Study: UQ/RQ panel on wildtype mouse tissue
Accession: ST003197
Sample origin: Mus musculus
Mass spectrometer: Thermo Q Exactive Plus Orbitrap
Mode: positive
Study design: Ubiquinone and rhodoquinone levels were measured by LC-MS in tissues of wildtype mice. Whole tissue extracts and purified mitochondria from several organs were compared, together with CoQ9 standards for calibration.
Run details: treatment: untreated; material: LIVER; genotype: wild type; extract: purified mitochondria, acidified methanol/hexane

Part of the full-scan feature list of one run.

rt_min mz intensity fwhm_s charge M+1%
4.30 713.6 2.5e4 12 - -
4.30 798.6 2.5e4 8 - -
4.30 870.7 2.4e4 9 - -
4.30 769.6 2.0e4 10 - -
4.31 638.6 5.7e4 6 1 32
4.31 732.6 5.3e4 19 - -
4.31 686.5 5.1e4 8 - -
4.31 715.6 4.1e4 10 - -
4.31 910.7 4.0e4 2 - -
4.31 743.6 3.5e4 8 - -
4.31 609.6 2.7e4 7 - -
4.31 820.6 2.7e4 20 - -
4.31 724.6 2.6e4 6 - -
4.31 871.6 2.5e4 7 - -
4.31 783.6 2.3e4 5 - -
4.31 947.7 1.7e4 12 - -
4.32 621.4 6.4e4 28 1 53
4.32 688.5 6.0e4 6 - -
4.32 694.6 5.3e4 4 - -
4.32 699.5 4.7e4 4 - -
4.32 687.4 3.9e4 3 - -
4.32 738.6 3.9e4 5 - -
4.32 639.5 3.7e4 4 - -
4.32 624.6 3.5e4 8 - -
4.32 645.5 3.5e4 12 - -
4.32 618.5 3.4e4 13 - -
4.32 738.6 2.7e4 10 - -
4.32 602.5 2.6e4 14 - -
4.32 931.7 2.4e4 12 - -
4.32 853.7 1.9e4 8 - -
4.32 914.7 1.8e4 16 - -
4.32 605.5 1.8e4 7 - -
4.32 795.6 1.7e4 4 - -
4.32 677.6 1.3e4 8 - -
4.33 663.0 4.1e4 4 - -
4.33 659.5 4.0e4 7 - -
4.33 670.5 3.7e4 6 - -
4.33 630.5 3.2e4 2 - -
4.34 666.6 5.0e4 2 1 41
4.34 768.6 4.8e4 10 - -
4.34 756.6 4.1e4 11 - -
4.34 757.6 3.9e4 7 - -
4.36 766.5 1.0e5 3 - -
4.36 716.6 9.5e4 16 1 61
4.36 612.4 6.8e4 2 1 34
4.36 600.5 4.6e4 9 - -
4.36 824.7 4.6e4 14 1 54
4.36 745.6 3.5e4 20 - -
4.36 979.7 1.3e4 10 - -
4.37 628.5 5.4e4 4 - -
4.37 652.6 5.2e4 9 - -
4.37 904.6 4.9e4 6 1 79
4.37 734.5 3.7e4 2 - -
4.37 775.6 3.0e4 6 - -
4.37 660.5 3.0e4 4 - -
4.37 626.5 2.6e4 6 - -
4.38 864.7 9.7e4 8 1 65
4.38 629.5 8.7e4 4 - -
4.38 655.5 7.7e4 4 - -
4.38 607.5 5.9e4 3 - -
4.38 891.7 3.4e4 14 - -
4.38 797.6 2.4e4 8 - -
4.38 859.6 2.2e4 17 - -
4.38 714.5 2.0e4 6 - -
4.38 612.2 1.7e4 4 - -
4.39 684.5 7.0e4 6 - -
4.39 631.5 4.7e4 4 - -
4.39 742.6 3.7e4 6 - -
4.39 733.5 3.3e4 6 - -
4.39 725.6 1.6e4 2 - -
4.40 865.2 7.6e4 7 1 30
4.40 780.6 3.1e4 4 - -
4.40 671.5 2.1e4 9 - -
4.40 602.5 1.8e4 4 - -
4.41 656.5 6.9e4 3 - -
4.41 894.2 5.0e4 7 1 34
4.41 756.6 3.0e4 4 - -
4.41 878.7 2.2e4 10 - -
4.42 744.6 4.5e4 10 - -
4.42 792.7 4.4e4 3 - -
4.42 631.5 4.1e4 4 - -
4.42 775.6 3.9e4 3 - -
4.42 630.5 3.0e4 3 - -
4.42 626.5 3.0e4 7 - -
4.42 811.6 2.9e4 5 - -
4.42 797.6 2.9e4 4 - -
4.42 880.7 2.8e4 5 - -
4.42 876.6 2.8e4 26 - -
4.42 714.6 2.6e4 4 - -
4.43 643.4 8.4e4 3 - -
4.43 657.5 7.4e4 4 - -
4.43 608.6 5.6e4 4 - -
4.43 833.6 2.3e4 15 - -
4.43 635.5 2.1e4 5 - -
4.44 894.7 7.4e4 15 - -
4.44 612.6 6.4e4 4 - -
4.44 719.4 5.6e4 4 - -
4.44 614.6 5.2e4 21 - -
4.44 730.4 3.8e4 14 - -
4.44 923.2 3.3e4 6 - -
4.44 898.7 3.1e4 12 1 79
4.44 854.7 3.0e4 15 - -
4.44 677.0 1.8e4 7 - -
4.44 952.2 1.7e4 5 - -
4.44 699.0 1.6e4 7 - -
4.44 987.7 1.5e4 17 - -
4.45 754.5 9.7e4 2 1 47
4.45 698.5 6.2e4 2 - -
4.45 768.5 6.1e4 2 - -
4.45 604.5 5.7e4 7 - -
4.45 736.6 4.7e4 17 - -
4.45 699.4 4.7e4 3 - -
4.45 660.5 2.8e4 5 - -
4.45 676.5 2.7e4 20 - -
4.46 636.6 6.3e4 12 - -
4.46 687.4 3.7e4 4 - -
4.46 764.6 3.6e4 14 - -
4.46 609.6 3.5e4 5 - -
4.46 670.5 3.3e4 7 - -
4.46 655.4 2.4e4 5 - -
4.46 655.0 1.7e4 6 - -
4.47 794.6 7.5e4 8 - -
4.47 909.7 5.2e4 7 - -
4.47 643.5 4.0e4 4 - -
4.47 842.7 3.8e4 16 - -
4.47 762.7 2.0e4 6 - -
4.48 852.7 5.8e4 8 - -
4.48 866.7 4.6e4 14 - -
4.48 704.6 3.0e4 13 - -
4.48 737.6 3.0e4 14 - -
4.48 692.6 2.9e4 2 - -
4.49 745.6 8.7e4 2 - -
4.49 637.5 7.6e4 2 - -
4.49 738.6 5.7e4 14 - -
4.49 654.6 5.1e4 9 - -
4.49 742.6 3.8e4 7 - -
4.49 605.5 3.5e4 7 - -
4.49 733.5 3.4e4 6 1 75
4.49 906.7 2.8e4 15 - -
4.49 725.6 1.7e4 4 - -
4.50 730.6 9.1e4 6 1 62
4.50 639.4 9.1e4 2 1 36
4.50 638.5 8.3e4 4 1 24
4.50 821.6 7.2e4 4 - -
4.50 824.7 7.1e4 9 - -
4.50 829.6 6.6e4 7 - -
4.50 874.6 5.8e4 7 - -
4.50 790.6 4.7e4 10 1 37
4.50 626.6 4.2e4 4 - -
4.50 611.5 4.2e4 3 - -
4.50 872.6 3.7e4 3 - -
4.51 757.6 1.0e5 4 - -
4.51 628.5 9.6e4 5 - -
4.51 677.5 9.1e4 4 1 60
4.51 728.6 8.8e4 3 - -
4.51 778.6 8.0e4 7 1 52
4.51 629.5 7.3e4 5 1 43
4.51 743.4 6.4e4 2 1 50
4.51 694.6 6.3e4 10 - -
4.51 726.6 5.5e4 7 - -
4.51 696.6 5.4e4 18 - -
4.51 655.6 4.7e4 6 - -
4.51 847.6 4.6e4 6 - -
4.51 880.7 4.4e4 7 - -
4.51 751.7 4.1e4 8 - -
4.52 741.5 9.9e4 3 - -
4.52 769.5 9.7e4 3 - -
4.52 749.5 9.7e4 4 1 54
4.52 717.4 7.7e4 3 1 57
4.52 814.6 7.3e4 6 - -
4.52 631.6 6.6e4 5 - -
4.52 783.6 6.4e4 6 - -
4.52 851.6 5.7e4 4 - -
4.52 817.5 5.5e4 7 1 47
4.52 954.8 5.4e4 8 - -
4.52 671.5 5.0e4 3 - -
4.52 848.6 4.7e4 11 - -
4.52 683.6 4.6e4 3 - -
4.52 877.6 4.3e4 5 1 81
4.52 795.6 4.2e4 3 - -
4.52 873.6 4.2e4 9 - -
4.52 979.7 3.8e4 4 - -
4.52 683.0 3.8e4 2 - -
4.52 987.7 3.7e4 7 1 87
4.53 699.6 8.9e4 4 - -
4.53 959.8 8.2e4 5 - -
4.53 967.7 7.8e4 5 1 81
4.53 925.7 7.6e4 12 - -
4.53 843.7 7.3e4 7 - -
4.53 762.6 7.0e4 4 - -
4.53 763.5 6.7e4 5 - -
4.53 743.6 6.5e4 12 - -
4.53 841.6 6.2e4 15 - -
4.53 929.7 6.2e4 11 - -
4.53 966.7 5.9e4 7 - -
4.53 951.7 5.8e4 37 - -
4.53 755.6 5.6e4 10 - -
4.53 827.7 5.6e4 8 - -
4.53 825.7 5.6e4 7 - -
4.53 971.7 5.2e4 9 1 87
4.53 945.7 5.1e4 14 - -
4.53 903.8 5.0e4 3 - -
4.53 731.6 5.0e4 4 - -
4.53 932.7 5.0e4 7 - -
4.53 703.6 4.9e4 11 - -
4.53 973.7 4.8e4 8 - -
4.53 879.7 4.7e4 6 - -
4.53 970.7 4.5e4 12 - -
4.53 732.5 4.3e4 9 - -
4.53 991.7 4.2e4 4 1 91
4.53 990.7 4.2e4 6 - -
4.53 982.8 4.2e4 12 - -
4.53 956.7 4.1e4 6 - -
4.53 693.6 3.8e4 5 - -
4.53 986.7 3.3e4 7 - -
4.53 989.7 3.3e4 7 - -
4.53 781.6 3.2e4 7 - -
4.53 905.8 2.6e4 10 - -
4.53 853.6 2.4e4 7 - -
4.53 659.0 1.5e4 4 - -
4.54 962.8 9.7e4 9 1 62
4.54 910.7 8.9e4 7 - -
4.54 776.6 7.8e4 4 1 24
4.54 874.8 7.7e4 4 1 41
4.54 756.6 7.2e4 7 - -
4.54 887.7 6.0e4 11 - -
4.54 629.4 6.0e4 4 1 52
4.54 964.8 6.0e4 12 1 88
4.54 777.6 6.0e4 16 - -
4.54 674.5 5.5e4 5 1 69
4.54 957.7 5.5e4 6 - -
4.54 953.8 5.4e4 11 - -
4.54 900.8 5.3e4 4 - -
4.54 638.6 5.2e4 7 - -
4.54 849.6 5.0e4 5 1 84
4.54 948.8 5.0e4 7 - -
4.54 882.7 4.6e4 18 - -
4.54 984.7 4.0e4 7 - -
4.54 878.7 4.0e4 10 1 81
4.54 876.8 3.8e4 4 - -
4.54 698.6 3.7e4 14 - -
4.54 851.7 3.6e4 13 - -
4.54 779.7 3.5e4 7 - -
4.54 996.8 3.5e4 6 1 71
4.54 630.4 2.7e4 4 - -
4.55 770.6 8.6e4 7 1 78
4.55 740.6 8.5e4 4 - -
4.55 828.6 6.8e4 7 - -
4.55 866.7 6.7e4 10 - -
4.55 884.7 6.5e4 16 - -
4.55 628.5 6.5e4 13 - -
4.55 974.7 6.4e4 5 - -
4.55 842.7 6.3e4 10 - -
4.55 718.5 6.2e4 5 - -
4.55 826.7 5.9e4 14 - -
4.55 742.6 5.8e4 5 - -
4.55 695.6 5.7e4 7 - -
4.55 727.6 5.4e4 10 - -
4.55 823.6 5.4e4 6 - -
4.55 880.8 5.4e4 6 1 76
4.55 980.8 4.9e4 6 - -
4.55 795.7 4.8e4 9 - -
4.55 902.7 4.6e4 11 1 89
4.55 797.6 4.6e4 6 - -
4.55 876.6 4.5e4 4 - -
4.55 854.7 4.3e4 6 - -
4.55 848.7 4.2e4 18 - -
4.55 875.6 4.0e4 9 - -
4.55 994.8 3.9e4 6 1 59
4.55 709.6 2.8e4 12 - -
4.55 605.4 2.7e4 6 - -
4.55 606.5 1.9e4 4 - -
4.55 980.3 1.7e4 9 - -
4.56 752.7 6.7e4 16 1 59
4.56 717.5 6.6e4 8 - -
4.56 852.7 6.2e4 10 1 68
4.56 617.6 5.1e4 6 - -
4.56 710.6 5.0e4 5 - -
4.56 724.6 4.7e4 11 1 39
4.56 809.7 3.3e4 11 - -
4.56 983.7 3.2e4 15 - -
4.57 750.7 7.1e4 10 - -
4.57 694.6 5.4e4 7 - -
4.57 652.6 5.3e4 4 1 36
4.57 748.7 2.1e4 14 1 72
4.57 763.7 1.5e4 4 - -
4.57 982.3 1.3e4 7 - -
4.58 725.5 1.0e5 3 - -
4.58 621.4 9.2e4 4 1 54
4.58 640.5 6.9e4 2 - -
4.58 706.6 6.6e4 6 1 60
4.58 754.6 6.2e4 7 - -
4.58 612.6 5.4e4 7 - -
4.58 776.7 3.0e4 4 1 63
4.58 849.7 2.9e4 9 - -
4.59 834.7 4.6e4 4 1 38
4.59 956.9 3.8e4 4 1 45
4.59 674.6 2.5e4 5 - -
4.59 723.7 2.3e4 6 - -
4.59 731.6 1.9e4 4 - -
4.60 791.6 8.5e4 9 1 35
4.60 960.8 8.3e4 11 - -
4.60 720.5 7.8e4 9 - -
4.60 669.4 4.6e4 4 - -
4.60 626.5 3.6e4 3 - -
4.60 765.7 3.6e4 7 - -
4.60 732.6 3.5e4 4 - -
4.60 963.8 3.3e4 6 - -
4.61 696.6 3.7e4 4 - -
4.61 630.6 3.4e4 9 - -
4.61 790.7 3.3e4 7 - -
4.61 862.7 2.8e4 6 - -
4.61 695.6 1.6e4 4 - -
4.63 619.5 9.5e4 3 1 47
4.63 657.5 8.9e4 4 - -
4.63 778.7 8.0e4 6 1 75
4.63 863.6 7.1e4 6 1 62
4.63 635.5 5.4e4 3 - -
4.63 667.6 3.2e4 6 - -
4.63 931.2 3.2e4 4 - -
4.63 683.6 2.9e4 3 - -
4.63 918.2 2.8e4 2 - -
4.64 800.6 9.4e4 4 1 70
4.64 631.5 8.7e4 4 1 48
4.64 822.7 6.3e4 8 1 53
4.64 950.8 6.0e4 12 - -
4.64 688.6 5.7e4 5 1 53
4.64 635.0 5.5e4 3 1 45
4.64 622.0 5.4e4 3 1 37
4.64 955.7 5.2e4 13 - -
4.64 930.7 4.5e4 12 - -
4.64 981.7 4.3e4 7 - -
4.64 639.6 2.5e4 4 - -
4.64 821.7 2.5e4 2 - -
4.64 690.6 2.4e4 4 - -
4.64 699.6 2.4e4 4 - -
4.64 648.0 2.4e4 3 - -
4.64 643.0 1.6e4 2 - -
4.65 916.7 9.4e4 5 - -
4.65 880.8 5.4e4 4 1 62
4.65 746.7 4.1e4 4 1 44
4.65 853.7 3.1e4 6 - -
4.65 656.6 2.5e4 2 - -
4.65 888.7 2.1e4 3 - -
4.65 703.6 1.7e4 3 - -
4.66 778.7 8.4e4 2 1 72
4.66 949.7 4.4e4 12 - -
4.66 825.6 4.2e4 3 - -
4.66 804.7 3.7e4 3 - -
4.66 890.7 3.6e4 8 - -
4.66 602.5 2.7e4 4 - -
4.67 861.6 9.2e4 7 1 51
4.67 872.7 8.8e4 4 1 54
4.67 696.5 8.1e4 3 1 46
4.67 676.6 6.1e4 7 - -
4.67 836.7 5.0e4 20 - -
4.68 855.3 4.1e4 4 - -
4.69 706.5 9.4e4 5 1 68
4.69 721.5 8.5e4 7 - -
4.69 708.3 7.7e4 5 - -
4.69 811.3 7.7e4 4 - -
4.69 776.6 7.1e4 7 - -
4.69 664.0 6.3e4 4 1 69
4.69 765.4 6.2e4 5 - -
4.69 845.6 6.0e4 4 - -
4.69 850.4 4.3e4 5 1 78
4.69 817.5 3.9e4 19 - -
4.70 663.1 8.5e4 5 - -
4.70 713.4 6.4e4 3 - -
4.70 767.4 6.3e4 4 - -
4.70 606.6 6.3e4 4 - -
4.70 663.0 5.8e4 4 - -
4.70 753.9 5.1e4 4 - -
4.70 852.4 3.6e4 5 - -
4.70 655.2 3.6e4 4 - -
4.70 606.4 3.3e4 4 - -
4.70 670.4 3.2e4 5 - -
4.71 664.8 8.5e4 3 - -
4.71 663.0 6.7e4 4 - -
4.71 612.6 5.1e4 2 - -
4.71 796.6 4.7e4 6 - -
4.71 857.3 3.7e4 4 - -
4.71 856.3 3.1e4 4 - -
4.72 775.6 1.0e5 7 - -
4.72 840.7 8.2e4 8 - -
4.72 702.6 5.3e4 12 - -
4.72 803.6 3.3e4 9 - -
4.73 753.5 6.2e4 5 - -
4.73 863.6 3.5e4 8 - -
4.73 645.5 2.8e4 7 - -
4.74 734.6 6.2e4 7 1 58
4.74 806.6 5.9e4 2 1 54
4.74 832.7 5.5e4 5 - -
4.74 662.6 5.4e4 2 - -
4.74 849.6 5.2e4 5 - -
4.74 797.6 2.5e4 3 - -
4.74 772.5 2.1e4 9 - -
4.75 782.6 9.3e4 5 1 73
4.75 808.7 8.5e4 4 1 49
4.75 834.7 8.1e4 5 - -
